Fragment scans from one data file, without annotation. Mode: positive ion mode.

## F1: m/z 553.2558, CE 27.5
strong (>30%): 553.255
weak (<5%): 419.183

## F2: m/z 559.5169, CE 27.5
strong (>30%): 559.516
weak (<5%): 59.401 59.576 65.352 69.230 85.746 86.429 181.987

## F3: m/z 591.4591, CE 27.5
strong (>30%): 591.458
weak (<5%): 59.972 67.054 89.059 172.217 267.925 274.762 335.218 555.744

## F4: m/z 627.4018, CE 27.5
strong (>30%): 627.404
weak (<5%): 55.054 60.056 67.054 69.070 79.054 81.070 91.057 95.085 277.723

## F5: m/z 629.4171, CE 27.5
strong (>30%): 629.418
weak (<5%): 67.054 69.070 89.060 133.086 224.271 314.831 356.400 587.241 611.404

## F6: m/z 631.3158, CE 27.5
strong (>30%): 353.229
medium (5-30%): 301.076
weak (<5%): 354.232

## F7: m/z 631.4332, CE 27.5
strong (>30%): 631.433
weak (<5%): 67.054 81.070 92.102 95.086 140.093 386.017 395.093 424.502 525.712

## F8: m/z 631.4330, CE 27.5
strong (>30%): 631.433
medium (5-30%): 55.054 67.054 248.991 445.321
weak (<5%): 58.905 277.770

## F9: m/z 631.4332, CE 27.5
strong (>30%): 631.432
medium (5-30%): 67.054 81.070 93.070 95.086 351.214
weak (<5%): 55.054 107.085 354.276 611.679

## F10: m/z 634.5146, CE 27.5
strong (>30%): 60.056
medium (5-30%): 59.061
weak (<5%): 92.102

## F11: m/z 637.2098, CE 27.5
strong (>30%): 136.062
medium (5-30%): 268.103
weak (<5%): 137.066

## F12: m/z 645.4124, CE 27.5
strong (>30%): 645.415
weak (<5%): 67.054 89.059 347.181 365.193 451.355 627.420

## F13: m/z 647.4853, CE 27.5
strong (>30%): 647.484
weak (<5%): 57.070 59.060 64.917 333.009 335.219 335.946 492.835 547.399 577.169

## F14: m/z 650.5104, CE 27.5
strong (>30%): 60.056
medium (5-30%): 59.061

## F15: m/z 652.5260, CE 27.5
strong (>30%): 60.056
medium (5-30%): 59.061

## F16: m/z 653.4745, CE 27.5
strong (>30%): 653.473
medium (5-30%): 67.054 81.070 92.109
weak (<5%): 57.070 85.049 379.358

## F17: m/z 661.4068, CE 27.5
strong (>30%): 661.406
medium (5-30%): 67.054 81.070 91.054 93.070 95.085 151.111 295.226
weak (<5%): 55.054 69.070

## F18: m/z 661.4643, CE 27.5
strong (>30%): 661.464
weak (<5%): 59.061 67.055 92.103 335.224 349.234 367.246

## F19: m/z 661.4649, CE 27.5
strong (>30%): 661.468
medium (5-30%): 317.209
weak (<5%): 130.159 367.245

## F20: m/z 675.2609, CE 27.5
strong (>30%): 675.261
weak (<5%): 51.895 89.059 587.052 607.010

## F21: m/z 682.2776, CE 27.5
strong (>30%): 136.062
medium (5-30%): 268.104
weak (<5%): 137.066

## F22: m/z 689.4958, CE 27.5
strong (>30%): 689.495
weak (<5%): 81.070 353.228

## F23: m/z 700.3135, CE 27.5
strong (>30%): 659.286
medium (5-30%): 660.290
weak (<5%): 700.313

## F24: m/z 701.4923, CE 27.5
strong (>30%): 701.492
weak (<5%): 683.484

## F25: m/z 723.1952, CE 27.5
strong (>30%): 381.078
weak (<5%): 382.081

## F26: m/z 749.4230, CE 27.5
strong (>30%): 437.193
medium (5-30%): 438.196
weak (<5%): 303.121 353.217

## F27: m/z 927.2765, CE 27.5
strong (>30%): 162.055
medium (5-30%): 190.050 208.060
weak (<5%): 109.028 146.060 163.058 316.081 334.091 352.102 559.156

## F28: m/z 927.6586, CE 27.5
strong (>30%): 335.189 353.199
medium (5-30%): 146.996 317.177 336.191 358.205 595.402 613.413
weak (<5%): 333.173 631.424

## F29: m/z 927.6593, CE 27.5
strong (>30%): 231.090 335.188 353.199 631.423
medium (5-30%): 213.079 229.074 247.085 371.210 376.216 632.428

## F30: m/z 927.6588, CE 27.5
strong (>30%): 231.090 335.188 353.199 631.423
medium (5-30%): 213.079 229.074 247.085 371.210 376.215 632.427

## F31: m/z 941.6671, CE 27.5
strong (>30%): 941.666
medium (5-30%): 317.208 611.425 647.452
weak (<5%): 100.138 353.232 629.436 629.914 896.391 909.098

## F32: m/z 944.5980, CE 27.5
strong (>30%): 86.096 184.073
medium (5-30%): 125.000 496.338
weak (<5%): 71.073 98.984 104.107 478.328

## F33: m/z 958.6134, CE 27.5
strong (>30%): 86.096 184.073
medium (5-30%): 125.000 522.355
weak (<5%): 71.073 98.984 104.107 185.076 504.344 523.358

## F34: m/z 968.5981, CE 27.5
strong (>30%): 86.096 184.073
medium (5-30%): 125.000 520.339
weak (<5%): 71.073 98.984 104.107 185.076 502.329 521.342

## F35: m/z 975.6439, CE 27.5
strong (>30%): 351.184 369.194
medium (5-30%): 217.074 243.090 255.090 273.101 333.173 374.200 392.210 663.414

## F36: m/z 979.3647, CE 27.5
strong (>30%): 464.124 482.135 497.159 515.170 539.169 919.342
medium (5-30%): 235.015 237.006 253.025 255.017

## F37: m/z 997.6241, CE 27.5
strong (>30%): 86.096 184.073
medium (5-30%): 125.000 520.339
weak (<5%): 71.073 98.984 104.107 185.076 502.327 521.342

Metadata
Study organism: Zea mays
Mass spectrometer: Q Exactive
Study: Reference metabolome of Zea mays, several tissues, redundant spectra removed
